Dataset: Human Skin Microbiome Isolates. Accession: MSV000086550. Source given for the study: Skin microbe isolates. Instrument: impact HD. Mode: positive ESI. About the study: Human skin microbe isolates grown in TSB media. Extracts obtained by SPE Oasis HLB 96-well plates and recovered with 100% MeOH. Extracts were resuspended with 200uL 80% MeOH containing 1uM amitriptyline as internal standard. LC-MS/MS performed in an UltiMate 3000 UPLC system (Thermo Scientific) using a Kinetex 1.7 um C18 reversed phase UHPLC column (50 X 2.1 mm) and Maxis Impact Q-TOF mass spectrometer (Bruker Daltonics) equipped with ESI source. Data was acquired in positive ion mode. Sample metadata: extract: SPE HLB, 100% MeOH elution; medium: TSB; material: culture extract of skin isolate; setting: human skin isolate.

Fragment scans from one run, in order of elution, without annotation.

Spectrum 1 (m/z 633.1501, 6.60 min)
633.150 (999) 357.058 (64) 223.047 (57) 356.062 (44) 299.050 (38) 225.043 (35) 301.047 (34) 286.996 (27) 284.994 (25) 227.026 (23) 224.046 (22) 355.061 (22) 300.053 (22) 361.015 (16) 342.999 (15) 359.017 (14) 345.006 (13) 73.012 (13) 148.042 (13)

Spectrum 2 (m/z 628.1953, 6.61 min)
355.059 (999) 284.996 (730) 223.047 (639) 299.049 (545) 625.037 (519) 356.063 (516) 359.021 (456) 225.027 (447) 281.039 (389) 285.996 (302) 266.985 (251) 300.049 (216) 625.281 (216) 227.009 (191) 371.094 (186) 373.079 (169) 360.016 (168) 91.027 (162) 167.034 (155) 357.057 (150) 286.997 (133) 626.303 (126) 267.983 (125) 73.011 (123) 429.084 (123) 149.021 (118) 358.059 (102) 184.868 (100) 224.047 (95)

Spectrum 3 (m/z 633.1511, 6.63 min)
633.148 (999) 80.914 (125) 285.000 (54) 311.290 (54)

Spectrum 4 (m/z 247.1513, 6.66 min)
124.060 (999) 148.062 (210) 120.053 (197) 125.062 (97) 165.090 (90) 107.030 (76) 154.052 (59) 172.091 (46) 189.094 (27)

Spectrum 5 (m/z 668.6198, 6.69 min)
311.284 (999) 283.251 (868) 668.622 (263) 312.284 (263) 284.253 (190) 313.292 (59) 551.497 (46) 573.495 (43) 80.914 (30)

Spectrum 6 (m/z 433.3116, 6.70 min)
299.249 (999) 341.300 (661) 301.103 (645) 311.283 (365) 84.048 (310) 135.058 (283) 342.299 (250) 90.947 (237) 283.088 (215) 158.940 (210)

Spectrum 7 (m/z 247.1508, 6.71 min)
124.060 (999) 148.063 (296) 120.053 (139) 165.091 (72) 154.051 (66) 107.032 (65) 125.061 (60) 83.027 (50) 98.028 (35) 149.065 (30) 155.052 (25) 103.026 (20)

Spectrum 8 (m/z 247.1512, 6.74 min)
124.060 (999) 148.062 (335) 120.055 (109) 107.032 (108) 165.089 (94) 154.050 (78) 189.094 (44) 125.060 (42) 98.028 (29) 70.032 (26)

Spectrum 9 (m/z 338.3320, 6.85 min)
135.091 (999) 83.052 (913) 97.071 (853) 149.108 (735) 121.074 (689) 95.054 (632) 338.329 (613) 107.056 (596) 81.037 (565) 100.046 (541) 114.063 (515) 125.069 (502) 109.071 (479) 69.034 (463) 303.292 (421) 93.038 (417) 97.033 (409) 111.051 (351) 163.125 (322) 128.079 (300) 111.087 (285) 153.103 (273) 142.096 (251) 321.306 (247) 79.021 (243) 139.086 (231) 67.020 (219) 177.142 (203) 136.095 (191) 123.088 (176) 184.149 (154) 284.283 (151) 205.174 (148) 96.057 (136) 296.316 (132) 84.056 (129)

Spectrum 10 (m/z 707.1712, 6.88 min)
707.169 (999) 357.058 (42) 361.015 (34) 223.047 (30) 356.062 (29) 355.065 (23) 359.023 (22) 284.996 (21) 299.050 (17) 225.030 (16) 360.022 (14) 431.081 (13) 358.060 (13) 301.052 (13) 373.093 (12) 300.055 (12) 430.086 (12) 359.060 (10) 227.024 (9) 341.023 (9) 371.097 (9) 372.099 (9)

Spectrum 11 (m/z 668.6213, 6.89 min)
311.283 (999) 283.249 (783) 359.018 (388) 668.618 (232) 312.285 (206) 284.255 (187) 239.081 (125) 149.020 (119) 225.026 (113) 341.009 (109) 429.083 (108) 551.507 (108) 167.034 (98) 355.063 (87) 360.019 (83) 361.011 (83) 91.026 (68) 221.068 (67) 431.079 (66) 299.049 (64) 147.043 (63) 284.994 (60) 342.013 (59) 81.037 (55) 622.036 (52) 255.222 (49) 495.433 (48) 266.985 (45) 73.011 (43) 362.020 (41) 256.221 (37) 665.420 (35) 240.081 (33) 437.187 (32)

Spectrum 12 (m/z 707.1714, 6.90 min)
707.171 (999) 357.059 (43) 355.059 (39) 301.048 (23) 356.063 (20) 223.047 (18) 359.022 (17) 360.024 (15) 361.021 (15) 299.050 (13) 284.996 (11) 358.057 (11) 227.021 (11) 300.051 (10) 266.985 (10) 286.995 (10) 225.046 (9) 225.028 (8) 341.005 (8) 286.003 (8) 224.054 (7) 373.088 (7) 431.080 (7) 282.039 (6) 73.010 (6) 343.005 (6) 167.032 (6) 342.014 (5)

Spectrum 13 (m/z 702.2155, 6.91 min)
355.060 (999) 299.050 (693) 359.020 (524) 223.046 (422) 356.061 (298) 284.994 (241) 429.082 (210) 357.057 (194) 360.021 (163) 225.027 (133) 372.094 (130) 341.007 (127) 297.069 (126) 281.037 (125) 301.048 (117) 361.019 (113) 224.047 (105) 167.033 (98) 73.012 (97) 266.988 (94) 285.998 (94) 371.094 (89) 286.993 (88) 373.072 (80) 579.542 (77) 430.081 (76) 282.038 (75) 149.020 (68) 300.051 (68) 445.115 (68) 312.283 (62) 358.061 (59) 303.011 (53) 283.027 (48) 431.078 (46) 268.964 (42)

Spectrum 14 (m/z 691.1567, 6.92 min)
691.159 (999) 311.285 (574) 593.544 (133) 194.983 (123) 309.268 (120) 689.509 (115) 688.470 (70) 689.440 (61) 689.592 (59) 355.126 (57) 358.063 (52) 286.989 (51)

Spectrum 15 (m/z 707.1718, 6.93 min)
707.170 (999) 357.060 (36) 361.015 (34) 355.064 (28) 356.059 (28) 431.077 (25) 359.020 (21) 371.096 (20) 299.050 (19) 223.044 (16) 301.049 (16) 286.990 (12) 225.027 (12) 358.062 (11) 373.087 (10) 298.078 (10) 343.006 (9) 375.084 (9) 360.020 (8) 429.082 (8) 705.474 (8) 284.994 (8) 341.008 (7) 282.033 (7) 537.482 (7) 224.047 (7) 288.000 (7) 300.056 (7) 311.278 (7) 374.091 (6) 551.314 (6) 377.211 (6) 285.997 (6)

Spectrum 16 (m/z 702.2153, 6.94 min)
355.062 (999) 359.021 (606) 223.048 (499) 299.050 (466) 284.998 (377) 356.062 (371) 357.058 (234) 429.079 (214) 360.018 (183) 225.026 (175) 281.037 (140) 371.100 (128) 341.008 (121) 224.047 (119) 73.011 (101) 430.086 (98) 601.520 (98) 300.052 (94) 358.062 (91) 373.070 (83) 431.077 (78) 167.034 (78) 286.006 (73) 282.040 (73) 266.983 (62) 313.289 (59) 579.539 (59) 91.030 (53) 301.046 (51) 268.968 (50) 147.039 (48) 226.027 (47) 284.800 (46) 303.010 (46) 312.287 (45) 445.118 (45)

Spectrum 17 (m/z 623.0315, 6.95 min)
540.004 (999) 623.032 (799) 477.986 (387) 558.015 (329) 475.990 (241) 393.963 (225) 455.983 (180) 413.971 (165) 415.966 (142) 331.944 (118) 351.952 (102) 541.006 (89) 289.931 (86) 353.947 (60) 333.940 (56) 373.956 (55) 457.979 (50) 395.960 (48) 478.980 (47) 287.934 (43) 269.923 (42) 290.915 (41) 329.948 (39) 125.964 (38) 559.018 (35)

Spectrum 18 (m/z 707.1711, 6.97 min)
707.170 (999) 607.388 (62) 184.868 (57) 356.066 (55) 285.005 (49) 299.048 (49) 190.882 (47) 357.058 (40) 705.549 (37) 311.283 (35) 551.330 (35)

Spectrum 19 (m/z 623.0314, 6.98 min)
540.004 (999) 623.031 (879) 477.985 (352) 558.014 (317) 393.963 (212) 475.990 (201) 455.983 (176) 413.970 (149) 415.967 (147) 331.944 (124) 541.007 (102) 351.950 (93) 289.932 (72) 457.977 (65) 353.945 (54) 290.916 (49) 373.957 (45) 269.923 (43) 125.964 (41) 395.959 (38) 287.933 (38) 352.935 (38)

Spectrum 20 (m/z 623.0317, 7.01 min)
540.004 (999) 623.032 (834) 477.986 (402) 558.015 (307) 393.964 (217) 475.990 (212) 455.982 (170) 413.971 (144) 415.966 (120) 331.943 (117) 541.007 (91) 351.950 (84) 289.932 (57) 457.977 (55) 290.914 (49) 353.946 (43) 329.947 (42) 287.937 (41) 309.941 (41) 333.941 (40) 478.982 (39) 269.923 (38) 395.961 (37) 373.957 (36)

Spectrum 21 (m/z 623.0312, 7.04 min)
540.004 (999) 623.031 (927) 477.985 (349) 558.014 (347) 475.990 (244) 393.963 (219) 455.983 (192) 415.966 (153) 413.972 (131) 331.943 (128) 351.950 (89) 541.007 (79) 289.931 (78) 457.978 (66) 353.947 (55) 373.956 (53) 291.926 (43) 269.922 (41) 329.948 (39) 395.960 (38)

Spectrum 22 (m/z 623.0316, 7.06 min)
540.004 (999) 623.032 (935) 477.985 (363) 558.014 (360) 475.990 (243) 455.982 (238) 393.963 (225) 413.971 (157) 415.967 (155) 331.944 (135) 541.007 (101) 351.951 (96) 289.932 (86) 457.977 (66) 269.923 (61) 287.936 (55) 329.948 (53) 291.926 (48) 125.965 (44) 391.967 (44) 478.980 (43) 559.017 (42) 333.939 (42) 373.957 (42) 416.954 (39) 395.960 (39) 353.948 (38) 349.957 (37)

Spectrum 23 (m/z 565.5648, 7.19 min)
282.266 (999) 310.299 (965) 299.293 (315) 283.269 (239) 281.283 (231) 309.315 (227) 284.283 (173) 327.326 (173) 311.298 (163) 312.312 (63) 328.328 (57) 563.361 (53) 190.879 (46) 226.936 (45)

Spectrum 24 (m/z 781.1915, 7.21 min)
781.192 (999) 356.060 (83) 357.060 (70) 359.025 (60) 355.061 (58) 301.047 (57) 299.047 (51) 358.058 (47) 300.049 (42) 431.080 (41) 360.021 (37) 223.047 (37) 372.092 (36) 284.997 (35) 341.013 (33) 184.869 (32) 430.085 (32) 373.086 (29) 361.010 (25) 297.069 (23) 342.004 (22) 190.883 (21) 371.089 (21) 714.492 (20) 467.212 (19)

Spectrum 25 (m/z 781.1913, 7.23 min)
781.189 (999) 357.058 (138) 355.064 (118) 356.062 (70) 223.049 (69) 284.998 (62) 361.021 (51) 299.049 (45) 359.015 (42) 301.047 (41) 371.096 (41) 360.025 (34) 281.039 (27) 430.082 (27) 447.112 (24) 373.095 (23) 225.026 (21) 779.513 (21) 285.998 (20) 286.997 (20) 282.041 (19) 73.012 (18) 372.088 (18) 300.060 (18) 431.081 (18) 226.032 (16) 374.089 (16) 297.075 (16) 198.953 (14) 267.988 (14) 358.059 (14) 429.077 (13) 175.015 (13)

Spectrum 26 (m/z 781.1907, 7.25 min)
781.190 (999) 357.057 (114) 355.061 (107) 356.060 (81) 359.021 (75) 299.048 (60) 361.016 (58) 223.046 (50) 301.046 (47) 360.023 (47) 300.052 (40) 371.090 (39) 284.999 (35) 225.029 (30) 281.038 (28) 149.019 (27) 373.088 (24) 358.058 (23) 341.009 (22) 167.032 (22) 286.997 (22) 73.013 (21) 285.997 (21) 297.072 (16) 429.084 (13) 372.094 (12) 430.089 (12) 282.042 (12) 224.051 (12) 343.009 (12) 226.024 (11) 198.957 (11) 342.005 (11) 266.982 (10) 431.074 (10) 495.258 (10)

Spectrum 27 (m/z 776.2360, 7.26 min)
355.062 (999) 299.050 (401) 359.020 (352) 371.094 (345) 223.046 (326) 356.062 (297) 284.996 (273) 429.083 (187) 357.061 (181) 281.039 (133) 300.050 (119) 430.082 (105) 360.018 (97) 361.015 (96) 225.026 (92) 341.008 (91) 373.075 (84) 297.068 (82) 194.983 (77) 301.047 (69) 167.033 (67) 415.028 (66) 372.095 (62) 73.013 (59) 147.041 (59) 431.080 (58) 445.121 (52) 286.000 (50) 358.059 (47) 149.022 (41) 298.070 (38) 342.998 (37) 266.986 (35) 224.046 (34) 446.113 (32) 168.036 (29)

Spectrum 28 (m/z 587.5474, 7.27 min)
587.546 (999) 437.185 (51) 558.006 (46) 80.914 (35) 584.533 (34) 585.432 (34) 438.197 (33) 559.020 (30)

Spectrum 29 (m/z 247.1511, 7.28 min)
124.060 (999) 148.063 (214) 165.091 (113) 154.051 (89) 107.031 (59) 125.065 (57) 120.052 (47) 149.066 (43) 83.028 (23) 206.122 (20) 189.093 (18) 98.028 (18)

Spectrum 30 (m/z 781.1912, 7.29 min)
781.190 (999) 355.062 (132) 357.056 (123) 299.049 (76) 356.064 (68) 358.058 (65) 301.046 (63) 359.024 (49) 300.051 (45) 223.046 (45) 361.018 (42) 431.084 (39) 225.025 (37) 284.996 (32) 373.091 (32) 371.093 (30) 372.093 (30) 149.020 (29) 286.000 (25) 360.024 (23) 362.016 (21) 224.046 (20) 343.008 (20) 281.037 (19) 297.070 (19) 302.047 (18) 73.012 (17) 225.049 (17) 167.033 (15) 374.092 (15) 429.082 (15) 341.011 (15) 122.070 (14) 607.392 (14) 430.081 (13) 282.039 (12)
